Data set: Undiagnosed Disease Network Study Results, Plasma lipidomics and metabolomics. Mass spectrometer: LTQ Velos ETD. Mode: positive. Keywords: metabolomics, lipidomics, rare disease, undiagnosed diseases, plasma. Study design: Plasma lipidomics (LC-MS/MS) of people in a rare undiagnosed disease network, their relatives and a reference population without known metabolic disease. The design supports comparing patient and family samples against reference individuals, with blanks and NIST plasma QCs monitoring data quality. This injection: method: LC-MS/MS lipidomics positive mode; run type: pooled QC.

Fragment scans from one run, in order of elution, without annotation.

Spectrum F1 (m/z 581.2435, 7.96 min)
mz=469.2012 RelativeIntensity=3, mz=470.2990 RelativeIntensity=1, mz=525.3102 RelativeIntensity=100, mz=526.0113 RelativeIntensity=46

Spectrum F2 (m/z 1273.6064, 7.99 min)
mz=469.2268 RelativeIntensity=2, mz=525.2509 RelativeIntensity=12, mz=581.3230 RelativeIntensity=37, mz=637.3807 RelativeIntensity=100, mz=638.0119 RelativeIntensity=3

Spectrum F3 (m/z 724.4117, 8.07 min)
mz=453.1806 RelativeIntensity=21, mz=593.6240 RelativeIntensity=18, mz=594.3442 RelativeIntensity=29, mz=638.4261 RelativeIntensity=35, mz=663.3141 RelativeIntensity=32
mz=664.4011 RelativeIntensity=34, mz=665.4503 RelativeIntensity=15, mz=666.4124 RelativeIntensity=25, mz=689.4586 RelativeIntensity=19, mz=705.4406 RelativeIntensity=25
mz=706.4861 RelativeIntensity=100, mz=707.5229 RelativeIntensity=46, mz=715.7898 RelativeIntensity=17, mz=716.5528 RelativeIntensity=17

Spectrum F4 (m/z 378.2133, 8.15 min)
mz=97.0840 RelativeIntensity=28, mz=99.0488 RelativeIntensity=50, mz=111.0895 RelativeIntensity=19, mz=113.1162 RelativeIntensity=26, mz=115.0697 RelativeIntensity=37
mz=123.1409 RelativeIntensity=29, mz=141.1256 RelativeIntensity=16, mz=157.0524 RelativeIntensity=35, mz=195.2202 RelativeIntensity=41, mz=196.1621 RelativeIntensity=17
mz=248.1562 RelativeIntensity=30, mz=343.2487 RelativeIntensity=16, mz=360.2952 RelativeIntensity=100, mz=361.2510 RelativeIntensity=89

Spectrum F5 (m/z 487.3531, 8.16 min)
mz=346.3024 RelativeIntensity=21, mz=357.0417 RelativeIntensity=2, mz=399.3390 RelativeIntensity=2, mz=426.3611 RelativeIntensity=4, mz=427.2789 RelativeIntensity=2
mz=429.3353 RelativeIntensity=2, mz=431.3158 RelativeIntensity=1, mz=443.3165 RelativeIntensity=3, mz=451.4952 RelativeIntensity=2, mz=469.3346 RelativeIntensity=100
mz=470.2285 RelativeIntensity=6

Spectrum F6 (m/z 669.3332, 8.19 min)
mz=181.0268 RelativeIntensity=23, mz=189.0319 RelativeIntensity=4, mz=227.0478 RelativeIntensity=4, mz=245.0948 RelativeIntensity=9, mz=283.1107 RelativeIntensity=13
mz=313.1213 RelativeIntensity=34, mz=369.1839 RelativeIntensity=100, mz=370.1875 RelativeIntensity=9, mz=501.1457 RelativeIntensity=4, mz=557.2091 RelativeIntensity=53
mz=558.2114 RelativeIntensity=6, mz=613.2719 RelativeIntensity=79, mz=614.2757 RelativeIntensity=12, mz=669.3342 RelativeIntensity=31

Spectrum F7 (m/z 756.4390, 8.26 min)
mz=341.9988 RelativeIntensity=1, mz=626.4020 RelativeIntensity=2, mz=635.0349 RelativeIntensity=2, mz=669.3491 RelativeIntensity=100, mz=696.4141 RelativeIntensity=2
mz=721.5407 RelativeIntensity=2, mz=725.6398 RelativeIntensity=1, mz=737.9001 RelativeIntensity=2, mz=738.5908 RelativeIntensity=3, mz=739.5243 RelativeIntensity=3
mz=747.2319 RelativeIntensity=30, mz=748.0954 RelativeIntensity=4

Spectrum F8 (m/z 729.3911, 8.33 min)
mz=367.2372 RelativeIntensity=4, mz=425.3241 RelativeIntensity=5, mz=441.1353 RelativeIntensity=4, mz=455.2955 RelativeIntensity=4, mz=541.3422 RelativeIntensity=4
mz=599.3492 RelativeIntensity=16, mz=631.4427 RelativeIntensity=8, mz=641.3673 RelativeIntensity=5, mz=669.4350 RelativeIntensity=16, mz=670.4085 RelativeIntensity=39
mz=671.4315 RelativeIntensity=100, mz=685.3231 RelativeIntensity=5, mz=711.4100 RelativeIntensity=19, mz=712.5474 RelativeIntensity=6

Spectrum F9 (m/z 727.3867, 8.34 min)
mz=112.9707 RelativeIntensity=4, mz=123.0413 RelativeIntensity=4, mz=150.8466 RelativeIntensity=4, mz=195.1013 RelativeIntensity=4, mz=237.1113 RelativeIntensity=3
mz=248.9983 RelativeIntensity=3, mz=325.1577 RelativeIntensity=4, mz=369.1845 RelativeIntensity=8, mz=420.2577 RelativeIntensity=3, mz=498.0661 RelativeIntensity=4
mz=563.3405 RelativeIntensity=3, mz=613.2686 RelativeIntensity=27, mz=669.3331 RelativeIntensity=100, mz=727.3870 RelativeIntensity=41

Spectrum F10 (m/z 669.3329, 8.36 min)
mz=181.0266 RelativeIntensity=4, mz=245.0943 RelativeIntensity=2, mz=283.1104 RelativeIntensity=4, mz=313.1209 RelativeIntensity=10, mz=339.1730 RelativeIntensity=2
mz=353.1886 RelativeIntensity=1, mz=369.1836 RelativeIntensity=55, mz=383.1993 RelativeIntensity=2, mz=501.1453 RelativeIntensity=1, mz=557.2083 RelativeIntensity=32
mz=613.2710 RelativeIntensity=100, mz=669.3331 RelativeIntensity=90

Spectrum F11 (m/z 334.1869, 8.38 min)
mz=97.0477 RelativeIntensity=33, mz=101.1241 RelativeIntensity=26, mz=111.0689 RelativeIntensity=14, mz=113.1310 RelativeIntensity=26, mz=115.0506 RelativeIntensity=20
mz=156.9987 RelativeIntensity=20, mz=167.0629 RelativeIntensity=19, mz=169.1201 RelativeIntensity=22, mz=171.1675 RelativeIntensity=37, mz=203.9293 RelativeIntensity=16
mz=271.2173 RelativeIntensity=14, mz=299.2495 RelativeIntensity=36, mz=316.2487 RelativeIntensity=83, mz=317.1515 RelativeIntensity=100

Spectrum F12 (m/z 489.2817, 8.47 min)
mz=265.2759 RelativeIntensity=6, mz=283.1712 RelativeIntensity=7, mz=357.2228 RelativeIntensity=7, mz=359.1807 RelativeIntensity=10, mz=401.1349 RelativeIntensity=10
mz=407.3027 RelativeIntensity=9, mz=429.1402 RelativeIntensity=25, mz=431.2353 RelativeIntensity=15, mz=445.2954 RelativeIntensity=9, mz=453.3356 RelativeIntensity=11
mz=454.2015 RelativeIntensity=9, mz=471.2574 RelativeIntensity=100, mz=472.2250 RelativeIntensity=42, mz=480.8462 RelativeIntensity=24
